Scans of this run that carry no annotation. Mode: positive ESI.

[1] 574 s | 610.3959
104.1042  9 | 158.9624  7 | 184.0704  28 | 200.9496  9 | 258.1054  5 | 384.8013  5 | 608.4481  9 | 610.3962  100

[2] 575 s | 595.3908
90.9753  8 | 129.9854  5 | 158.9633  19 | 184.8866  13 | 226.9502  12 | 252.8687  16 | 320.8582  7 | 595.3866  100

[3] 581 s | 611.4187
104.1035  5 | 173.1528  4 | 184.0705  20 | 200.9490  9 | 362.8112  6 | 402.8122  5 | 430.8052  4 | 608.4498  7 | 609.4475  4 | 611.4135  100

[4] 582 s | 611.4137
90.9744  4 | 104.1068  5 | 158.9634  3 | 184.0705  16 | 184.8871  4 | 200.9488  10 | 216.9201  4 | 608.4720  3 | 611.4161  100

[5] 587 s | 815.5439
117.0853  3 | 158.9638  2 | 184.0710  56 | 185.0738  6 | 207.9947  17 | 226.9491  4 | 606.5363  3 | 627.5237  3 | 628.5253  3 | 812.5100  2 | 813.5234  5 | 815.5437  100

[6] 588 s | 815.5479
120.9660  3 | 184.0713  51 | 185.0763  3 | 207.9948  15 | 216.9160  2 | 226.9480  5 | 605.5422  3 | 627.5240  4 | 673.5068  2 | 812.5242  5 | 813.5179  2 | 815.5464  100

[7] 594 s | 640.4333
145.1015  3 | 158.9611  6 | 164.9209  3 | 216.9292  3 | 228.9568  3 | 265.9569  3 | 283.2553  6 | 390.8461  5 | 430.8335  3 | 458.8381  3 | 614.7340  3 | 640.4346  100

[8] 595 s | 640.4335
216.9217  3 | 226.9514  4 | 255.2254  5 | 265.9565  4 | 283.2594  7 | 284.2661  4 | 311.2897  6 | 340.8737  4 | 390.8485  7 | 458.8344  5 | 615.4144  3 | 638.7394  7 | 640.4333  100

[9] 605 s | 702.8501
90.9735  6 | 129.9862  5 | 158.9634  22 | 184.0709  4 | 226.9475  100 | 227.9519  4 | 265.9608  5 | 294.9391  5 | 362.9209  12 | 430.9092  4 | 620.5114  11 | 621.5162  3 | 669.4619  4 | 669.9508  3 | 682.7749  4 | 683.1141  3 | 683.4514  4 | 699.4491  3

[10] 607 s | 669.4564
90.9757  6 | 129.9875  4 | 158.9632  19 | 226.9475  40 | 265.9585  8 | 352.8260  5 | 420.8157  5 | 669.4548  100

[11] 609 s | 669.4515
90.9754  11 | 129.9866  6 | 158.9627  25 | 226.9475  39 | 227.9543  4 | 265.9565  11 | 352.8193  5 | 362.9209  5 | 667.9247  4 | 669.4555  100

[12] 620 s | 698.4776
90.9758  8 | 158.9617  16 | 226.9485  98 | 265.9623  4 | 294.9394  5 | 311.2884  29 | 312.2934  5 | 362.9228  7 | 430.9003  4 | 696.6389  13 | 698.4749  100

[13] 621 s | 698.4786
90.9758  12 | 129.9853  5 | 158.9614  24 | 218.9194  5 | 226.9077  4 | 226.9488  94 | 265.9594  4 | 311.2888  28 | 312.2953  6 | 362.9258  11 | 430.9068  5 | 660.4405  4 | 696.6384  7 | 696.7775  6 | 698.4782  100

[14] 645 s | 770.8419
90.9766  7 | 129.9857  3 | 158.9620  16 | 226.9490  100 | 227.9528  6 | 265.9584  7 | 294.9360  9 | 362.9202  16 | 363.9330  2 | 430.9103  12 | 498.8981  3 | 770.8478  4

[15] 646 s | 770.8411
90.9753  6 | 129.9848  3 | 158.9617  15 | 216.9190  2 | 226.9489  100 | 227.9519  6 | 265.9601  7 | 294.9384  5 | 362.9196  11 | 430.9091  12 | 770.8412  3

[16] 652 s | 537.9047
90.9759  9 | 129.9855  40 | 158.9608  13 | 197.9721  9 | 198.9505  4 | 221.9696  2 | 226.9485  8 | 252.2651  14 | 264.2654  100 | 265.2665  17 | 265.9597  16 | 282.2751  19 | 520.5034  3 | 536.3284  6

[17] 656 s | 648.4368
90.9758  7 | 129.9877  6 | 158.9629  6 | 174.9337  3 | 197.9736  3 | 226.9492  26 | 242.9255  7 | 243.9390  7 | 265.9612  4 | 648.4341  100

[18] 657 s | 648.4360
90.9744  5 | 106.9462  3 | 158.9624  17 | 226.9491  24 | 242.9198  4 | 243.9395  8 | 265.9576  4 | 648.4358  100

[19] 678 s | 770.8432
90.9760  7 | 129.9874  3 | 158.9630  20 | 226.9502  100 | 227.9507  5 | 228.9532  3 | 265.9623  9 | 294.9393  7 | 362.9239  22 | 363.9145  2 | 430.9110  14 | 498.8969  3

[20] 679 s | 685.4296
90.9757  1 | 107.9662  1 | 129.9867  1 | 158.9640  2 | 216.9203  1 | 226.9491  3 | 243.9424  1 | 265.9588  1 | 311.2941  2 | 398.3629  1 | 667.4521  1 | 667.7885  1 | 668.1182  1 | 682.1205  1 | 682.4587  1 | 683.1254  1 | 683.4079  1 | 685.4302  100

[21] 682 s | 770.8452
90.9758  3 | 158.9635  17 | 226.9502  100 | 227.9561  3 | 265.9598  7 | 294.9384  7 | 362.9240  18 | 430.9140  14 | 685.4373  2

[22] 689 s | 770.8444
90.9757  5 | 158.9639  19 | 226.9506  100 | 227.9520  4 | 265.9623  10 | 294.9356  7 | 362.9254  25 | 430.9102  15

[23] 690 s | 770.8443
90.9771  9 | 129.9849  2 | 158.9634  20 | 197.9739  2 | 226.9509  100 | 227.9552  5 | 228.9558  3 | 265.9615  5 | 294.9370  7 | 362.9244  20 | 430.9103  12

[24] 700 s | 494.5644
90.9767  53 | 158.9640  83 | 226.9511  50 | 242.2862  4 | 494.5629  100

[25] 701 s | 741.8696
90.9775  10 | 129.9875  18 | 158.9657  28 | 197.9781  13 | 200.9479  4 | 226.9511  95 | 236.9868  4 | 265.9604  100 | 266.9565  5 | 294.9391  5 | 333.9477  6 | 362.9262  9 | 401.9347  15 | 686.7929  6

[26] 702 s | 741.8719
90.9750  7 | 129.9872  29 | 158.9622  15 | 197.9736  6 | 200.9527  6 | 226.9506  99 | 265.9622  100 | 266.9629  9 | 294.9381  6 | 333.9500  7 | 362.9255  12 | 401.9361  18 | 430.9169  6 | 469.9237  5

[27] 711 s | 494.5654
90.9766  58 | 135.0113  3 | 158.9635  79 | 226.9516  55 | 494.5659  100

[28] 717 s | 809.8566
90.9751  6 | 129.9881  15 | 158.9655  15 | 197.9731  6 | 226.9130  4 | 226.9517  100 | 227.9569  5 | 265.9629  86 | 266.9651  5 | 294.9399  7 | 333.9529  4 | 362.9292  14 | 401.9373  19 | 430.9167  11 | 469.9232  13

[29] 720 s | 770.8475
90.9774  7 | 158.9642  18 | 226.9513  100 | 227.9559  2 | 265.9626  6 | 294.9373  6 | 362.9266  19 | 363.9283  3 | 430.9109  12 | 498.9052  3

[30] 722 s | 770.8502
90.9769  5 | 158.9642  18 | 226.9519  100 | 227.9547  4 | 265.9616  4 | 294.9378  5 | 362.9243  20 | 363.9291  2 | 430.9153  10

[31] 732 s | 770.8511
90.9768  5 | 158.9650  19 | 226.9517  100 | 227.9553  4 | 294.9383  7 | 362.9270  22 | 430.9136  15 | 498.9020  3

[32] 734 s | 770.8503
90.9750  7 | 158.9644  21 | 184.0702  5 | 185.0782  3 | 216.9256  3 | 226.9167  4 | 226.9516  100 | 227.9579  8 | 288.9231  15 | 292.9150  3 | 294.9410  8 | 306.8918  5 | 362.9238  15 | 424.8940  3 | 430.9185  10

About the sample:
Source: Mus musculus
Mass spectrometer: impact
Study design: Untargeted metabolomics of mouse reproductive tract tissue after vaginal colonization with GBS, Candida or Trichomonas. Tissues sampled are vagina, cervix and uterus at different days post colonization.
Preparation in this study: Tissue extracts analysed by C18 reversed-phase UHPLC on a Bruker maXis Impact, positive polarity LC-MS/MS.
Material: vagina
Method: C18 RP-UHPLC positive maXis Impact
Treatment: GBS colonization
MassIVE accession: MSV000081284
